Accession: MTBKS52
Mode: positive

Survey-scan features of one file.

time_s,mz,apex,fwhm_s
972,655.538,3.0e1,8
972,575.485,3.0e1,10
972,716.641,2.3e1,4
972,511.459,2.2e1,5
972,397.264,2.0e1,6
972,927.145,1.9e1,4
972,721.502,1.6e1,3
973,554.522,7.1e1,14
973,512.479,4.5e1,9
973,579.529,4.3e1,4
973,563.478,4.2e1,5
973,611.580,3.8e1,3
973,170.093,1.5e1,4
973,701.637,1.5e1,4
973,142.993,1.4e1,5
973,676.614,5.1e1,12
973,688.605,4.5e1,5
973,560.469,4.0e1,10
973,510.459,3.9e1,9
973,569.540,3.6e1,15
973,301.135,2.0e1,9
973,618.374,1.3e1,4
974,686.603,4.9e1,4
974,672.588,4.4e1,5
974,534.461,4.2e1,10
974,641.521,2.9e1,4
974,498.472,2.8e1,6
974,541.518,2.7e1,5
974,494.424,2.3e1,4
974,570.426,1.9e1,5
974,103.959,1.8e1,7
974,520.444,4.6e1,9
974,649.601,3.6e1,6
974,184.982,3.6e1,5
974,273.159,3.4e1,5
974,265.954,3.0e1,4
974,482.431,2.5e1,7
974,537.831,2.1e1,5
975,630.554,4.9e1,4
975,614.518,4.3e1,12
975,637.585,4.3e1,5
975,577.506,4.3e1,3
975,146.982,4.3e1,18
975,657.558,2.8e1,13
975,383.266,2.1e1,3
975,554.383,1.6e1,5
975,113.019,1.5e1,7
975,577.492,4.3e1,4
975,226.947,3.8e1,7
975,589.507,3.1e1,6
975,182.187,2.3e1,6
975,485.313,2.3e1,3
975,740.639,1.5e1,3
976,624.588,7.0e1,4
976,638.592,6.3e1,15
976,518.303,4.7e1,4
976,583.545,3.9e1,4
976,561.477,2.4e1,4
976,717.638,1.5e1,4
976,105.958,1.5e1,7
976,662.592,7.1e1,10
976,646.569,7.0e1,22
976,644.558,5.3e1,11
977,562.493,5.6e1,10
977,621.563,5.2e1,15
977,579.523,4.7e1,3
977,744.639,2.5e1,4
977,186.980,1.6e1,12
977,634.573,7.8e1,15
977,660.576,6.2e1,4
977,560.477,3.8e1,5
977,661.568,3.5e1,4
977,587.478,3.1e1,7
977,742.653,2.5e1,6
977,712.617,2.4e1,3
977,730.659,2.2e1,4
978,648.585,7.4e1,16
978,576.498,7.1e1,6
978,498.466,3.5e1,10
978,569.548,3.4e1,9
978,413.248,3.1e1,5
978,535.459,3.1e1,4
978,494.433,2.8e1,7
978,969.556,2.6e1,5
978,470.432,2.1e1,6
978,506.434,1.8e1,4
978,596.563,7.4e1,21
978,496.293,5.4e1,4
978,617.529,4.7e1,12
978,563.492,3.5e1,4
978,520.440,3.0e1,8
978,657.545,2.9e1,5
979,650.604,6.6e1,11
979,550.497,6.5e1,4
979,662.605,6.4e1,9
979,633.563,5.3e1,8
979,496.452,3.4e1,10
979,716.642,3.1e1,5
979,658.563,5.1e1,9
979,565.508,4.8e1,10
